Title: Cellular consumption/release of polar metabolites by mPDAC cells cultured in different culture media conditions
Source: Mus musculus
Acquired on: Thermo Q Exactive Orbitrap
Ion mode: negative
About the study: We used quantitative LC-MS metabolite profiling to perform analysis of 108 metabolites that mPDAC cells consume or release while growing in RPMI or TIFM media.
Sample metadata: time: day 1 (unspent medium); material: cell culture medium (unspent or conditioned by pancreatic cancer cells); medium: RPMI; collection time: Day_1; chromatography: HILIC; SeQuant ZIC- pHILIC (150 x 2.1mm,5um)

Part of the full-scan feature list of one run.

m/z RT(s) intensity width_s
234.930 789 2.4e4 45
147.041 789 2.1e4 16
224.918 790 3.5e4 69
133.925 790 2.2e4 91
180.953 790 2.0e4 34
287.914 791 3.2e4 57
81.046 791 2.3e4 14
172.971 793 4.7e4 8
217.565 793 2.9e4 12
435.134 793 2.6e4 11
212.930 793 2.2e4 62
159.068 793 2.1e4 107
343.066 793 1.9e4 50
264.910 793 1.8e4 31
253.885 794 2.5e4 51
137.036 794 1.9e4 5
424.070 795 2.9e4 8
316.113 795 1.9e4 12
372.868 795 1.8e4 27
154.967 796 7.6e4 17
140.073 796 2.2e4 55
211.099 796 2.1e4 23
348.915 798 4.4e4 40
371.871 798 3.8e4 11
408.903 798 2.6e4 39
489.070 798 2.3e4 27
553.889 798 2.3e4 7
139.977 798 2.1e4 58
143.109 798 2.0e4 101
99.009 798 1.9e4 36
132.924 799 1.4e5 122
411.093 799 1.2e5 58
311.904 799 1.0e5 92
142.918 799 3.6e4 98
134.974 799 3.4e4 50
104.004 799 2.9e4 7
115.922 799 2.5e4 81
257.927 799 2.4e4 52
254.884 800 2.0e5 71
480.155 800 8.4e4 12
499.153 800 2.3e4 26
553.848 801 2.3e4 9
115.004 802 3.5e4 7
255.883 802 2.4e4 31
426.893 802 2.0e4 41
127.949 802 1.8e4 93
498.832 802 1.8e4 18
166.959 804 7.4e4 99
172.971 804 4.5e4 18
468.110 804 4.4e4 12
364.892 804 2.8e4 44
485.882 804 2.7e4 44
370.872 805 9.0e4 61
228.934 805 7.1e4 86
466.872 805 2.6e4 45
94.986 805 2.6e4 7
222.917 805 2.3e4 88
265.150 805 1.9e4 53
172.967 806 4.8e4 18
562.862 806 3.6e4 40
270.937 806 3.5e4 45
211.933 806 2.9e4 49
312.893 806 2.5e4 38
188.094 807 4.6e4 75
104.004 807 3.1e4 26
253.926 807 2.0e4 23
320.898 808 3.8e4 93
485.137 808 2.6e4 28
414.849 808 2.2e4 6
410.840 808 1.8e4 15
330.904 810 5.1e4 36
234.916 810 3.2e4 24
337.901 810 2.7e4 51
160.951 810 2.5e4 102
297.920 810 2.2e4 61
331.002 810 2.1e4 25
412.095 811 2.7e4 36
414.879 812 4.1e4 43
662.400 812 2.1e4 10
178.027 812 2.1e4 7
242.105 812 1.8e4 35
467.144 813 3.0e4 50
94.989 813 2.3e4 23
194.941 815 4.0e4 57
89.044 815 3.9e4 11
206.952 815 3.0e4 35
294.906 815 3.0e4 55
173.010 815 2.3e4 12
640.841 815 2.0e4 24
172.952 816 5.0e4 27
252.886 817 1.9e5 71
159.540 817 3.8e4 26
133.993 817 2.1e4 55
135.946 818 1.1e5 44
184.969 818 5.8e4 98
352.861 818 1.8e4 33
286.914 819 1.6e5 63
332.862 819 4.9e4 62
137.941 819 4.7e4 39
159.542 819 3.5e4 21
332.899 819 2.4e4 15
164.037 819 2.2e4 71
112.041 819 1.8e4 11
209.936 821 8.4e4 62
241.059 821 6.4e4 13
407.905 821 3.9e4 35
474.846 821 3.5e4 28
74.994 821 1.8e4 21
398.876 823 2.3e4 67
372.868 823 2.3e4 32
523.379 823 2.1e4 71
360.891 823 1.9e4 71
406.906 824 1.6e5 50
330.864 824 4.2e4 59
484.883 826 9.8e4 44
172.971 826 5.6e4 15
172.966 826 3.7e4 17
115.004 826 3.5e4 11
314.850 826 2.9e4 47
362.061 826 2.8e4 47
227.131 826 2.7e4 41
320.853 826 2.4e4 30
340.996 826 1.9e4 34
288.911 827 7.3e4 64
354.881 827 2.2e4 21
316.850 828 5.2e4 23
104.004 828 3.3e4 7
131.995 828 2.7e4 25
392.866 828 2.2e4 12
277.933 829 1.9e4 47
162.962 830 6.1e4 83
94.990 830 5.0e4 7
94.972 830 3.9e4 7
292.202 830 2.2e4 144
178.055 830 2.1e4 13
414.848 830 2.0e4 35
498.832 830 1.9e4 10
317.851 832 3.0e4 25
240.873 833 1.2e5 46
234.874 833 6.6e4 34
172.971 833 4.1e4 5
209.069 833 2.3e4 17
237.873 834 9.5e4 28
242.875 834 4.8e4 39
170.084 834 2.1e4 98
312.852 835 4.5e4 25
239.873 835 4.2e4 47
115.004 835 4.1e4 13
159.598 835 2.0e4 64
335.061 835 1.9e4 5
238.872 836 7.8e4 40
315.851 836 5.2e4 18
237.952 836 4.3e4 41
391.911 836 2.8e4 13
463.844 836 1.8e4 17
318.851 838 6.4e4 45
236.955 838 6.1e4 48
172.971 838 5.2e4 8
236.872 838 4.8e4 40
662.404 838 2.2e4 27
331.002 838 1.9e4 37
172.967 840 6.1e4 19
314.933 840 3.0e4 37
156.068 840 2.7e4 13
162.895 840 2.2e4 7
107.935 841 2.2e4 121
172.951 842 8.0e4 16
397.044 842 5.6e4 20
357.030 842 2.2e4 18
294.401 842 2.0e4 125
112.986 842 1.9e4 54
94.994 844 9.6e4 14
325.086 844 4.6e4 18
143.109 844 2.0e4 57
124.041 844 1.9e4 79
467.004 844 1.8e4 13
115.004 845 4.0e4 11
104.004 845 3.7e4 16
293.893 845 3.2e4 73
242.963 845 3.1e4 49
315.930 845 2.1e4 39
469.740 845 1.9e4 36
159.480 845 1.8e4 61
151.119 846 1.7e5 20
313.188 846 3.7e4 16
185.092 847 4.7e4 20
229.082 847 3.5e4 23
321.063 847 3.5e4 16
138.020 847 2.3e4 28
291.057 847 2.3e4 19
123.990 847 1.9e4 112
251.064 847 1.9e4 12
220.938 848 3.7e4 92
241.088 848 2.7e4 27
157.052 848 1.9e4 97
204.915 850 2.3e4 65
423.939 850 1.9e4 55
122.968 851 7.5e4 98
221.156 851 1.9e4 19
865.159 851 1.8e4 16
313.933 852 1.9e5 40
172.971 852 5.5e4 5
172.981 852 2.3e4 22
288.952 852 2.1e4 11
189.078 853 1.8e4 37
172.936 854 2.0e4 19
350.863 856 5.4e4 17
358.883 856 2.5e4 67
196.905 857 6.8e4 36
312.901 857 6.6e4 94
91.023 857 2.0e4 37
362.061 857 2.0e4 6
489.070 857 1.8e4 8
94.994 858 1.2e5 10
188.941 858 1.0e5 92
298.916 858 7.8e4 92
250.950 858 4.0e4 52
484.883 859 4.1e4 11
159.542 859 3.1e4 8
334.101 859 2.1e4 13
273.885 861 6.1e4 20
294.891 861 1.9e4 40
274.882 862 3.6e4 30
133.993 862 2.1e4 38
351.863 862 2.0e4 23
270.891 862 1.9e4 16
209.011 862 1.8e4 7
292.894 863 1.5e5 92
117.930 863 6.7e4 25
115.004 863 5.0e4 12
290.896 863 5.0e4 23
136.045 863 4.9e4 14
175.956 863 4.4e4 40
118.928 863 2.0e4 20
234.923 864 1.4e5 97
408.668 864 3.0e4 89
215.965 864 2.0e4 52
94.971 865 4.5e4 5
865.180 865 2.3e4 19
423.931 865 1.9e4 10
662.399 866 2.4e4 23
172.967 868 6.2e4 11
424.041 868 3.1e4 8
94.994 869 1.4e5 13
235.080 869 6.6e4 40
172.971 869 5.3e4 5
94.990 869 3.2e4 15
475.166 870 2.9e4 12
94.922 870 2.3e4 20
95.041 870 2.1e4 10
94.973 871 4.2e4 5
397.203 871 2.1e4 29
343.066 871 2.1e4 51
331.002 871 2.1e4 11
391.183 872 5.7e4 26
104.004 872 3.7e4 15
571.316 872 2.4e4 23
638.132 874 2.9e4 11
138.021 874 1.9e4 46
173.112 875 6.4e4 19
159.538 875 3.9e4 15
347.072 875 3.6e4 29
373.069 875 2.6e4 31
114.020 875 2.1e4 60
241.967 875 2.1e4 18
162.099 875 1.9e4 18
369.201 876 1.9e5 26
173.098 876 1.1e5 15
257.089 876 7.6e4 33
565.297 876 5.2e4 15
348.222 876 4.9e4 18
125.901 876 2.7e4 24
173.090 876 2.2e4 29
294.403 876 1.9e4 19
695.448 877 7.8e4 13
717.428 877 4.0e4 13
271.083 877 2.8e4 20
251.096 877 2.6e4 23
445.196 877 2.0e4 20
707.486 877 2.0e4 6
103.041 877 1.9e4 20
156.079 878 1.0e5 24
583.333 878 5.9e4 19
589.353 878 5.1e4 13
701.467 878 4.5e4 15
409.733 878 2.6e4 17
485.029 878 2.3e4 31
523.381 878 2.1e4 26
521.331 880 2.0e5 18
174.103 880 2.0e5 19
178.123 880 1.0e5 20
543.313 880 7.5e4 18
723.448 880 2.6e4 15
71.014 880 1.9e4 25
78.967 880 1.8e4 29
136.100 881 1.5e5 23
353.239 881 1.1e5 18
527.351 881 1.0e5 17
375.221 881 6.7e4 24
549.333 881 3.9e4 15
638.158 881 2.6e4 17
221.156 881 2.0e4 29
118.052 881 2.0e4 55
132.087 882 5.4e4 18
115.004 882 3.9e4 25
180.123 882 3.5e4 17
178.061 882 3.2e4 33
169.100 883 1.2e5 26
154.063 883 4.0e4 33
739.410 883 2.4e4 18
350.362 883 2.0e4 97
201.108 884 6.6e4 31
159.539 884 3.8e4 30
173.081 884 2.8e4 15
229.064 884 2.4e4 24
293.065 884 2.3e4 24
453.183 884 1.8e4 27
370.204 885 3.0e4 25
95.041 885 2.2e4 13
173.129 885 2.0e4 17
464.116 885 1.8e4 10
98.800 885 1.8e4 19
409.200 887 2.4e4 15
94.922 887 2.4e4 8
335.048 887 2.3e4 5
166.995 889 3.0e4 21
83.037 889 2.4e4 75
667.988 889 1.9e4 8
301.053 891 4.7e4 19
115.004 891 4.0e4 5
424.063 891 3.3e4 7
159.067 891 1.8e4 79
279.071 893 4.8e4 40
407.052 893 2.0e4 20
408.668 894 2.0e4 27
154.088 894 1.9e4 27
136.938 895 3.4e4 21
143.072 896 1.9e4 104
236.872 896 1.9e4 15
423.933 896 1.9e4 17
136.045 897 3.5e4 71
94.990 899 5.9e4 6
172.979 899 3.5e4 11
94.994 901 1.6e5 12
94.973 902 4.7e4 13
291.896 902 4.0e4 48
234.874 902 3.2e4 10
172.938 902 2.2e4 47
151.119 902 1.9e4 5
78.960 902 1.8e4 23
159.482 903 2.0e4 21
335.051 903 1.8e4 7
194.898 905 4.3e4 18
662.406 906 2.1e4 25
99.926 908 3.0e4 25
523.375 908 2.1e4 24
294.891 909 2.3e4 33
94.994 911 1.8e5 7
172.967 911 4.8e4 18
94.990 911 4.0e4 40
242.875 911 2.0e4 31
172.983 911 2.0e4 31
124.041 912 1.9e4 54
118.934 913 2.7e4 35
492.560 913 2.4e4 49
118.928 914 5.9e4 59
369.874 914 2.4e4 46
275.882 914 2.0e4 61
224.918 915 2.2e4 53
274.890 915 1.8e4 37
430.839 917 2.1e4 28
350.863 918 2.1e5 63
290.896 918 1.7e5 48
865.171 918 2.0e4 12
159.601 918 1.9e4 23
368.874 919 7.0e4 48
137.988 919 2.1e4 16
140.073 919 2.1e4 30
325.187 919 2.1e4 8
447.851 919 1.9e4 18
270.891 920 6.7e4 46
428.841 920 5.3e4 39
176.896 920 4.2e4 29
446.852 920 4.0e4 36
239.873 920 2.3e4 41
172.952 921 4.9e4 14
194.915 921 3.8e4 51
143.917 921 3.7e4 49
99.926 921 2.7e4 19
372.869 921 2.1e4 31
348.869 921 2.0e4 18
114.935 923 1.0e5 49
352.861 923 4.0e4 57
159.544 923 3.7e4 14
424.046 923 3.0e4 6
87.316 923 1.9e4 36
194.899 924 4.2e4 38
193.912 924 2.2e4 37
865.186 924 2.1e4 17
523.379 924 2.0e4 19
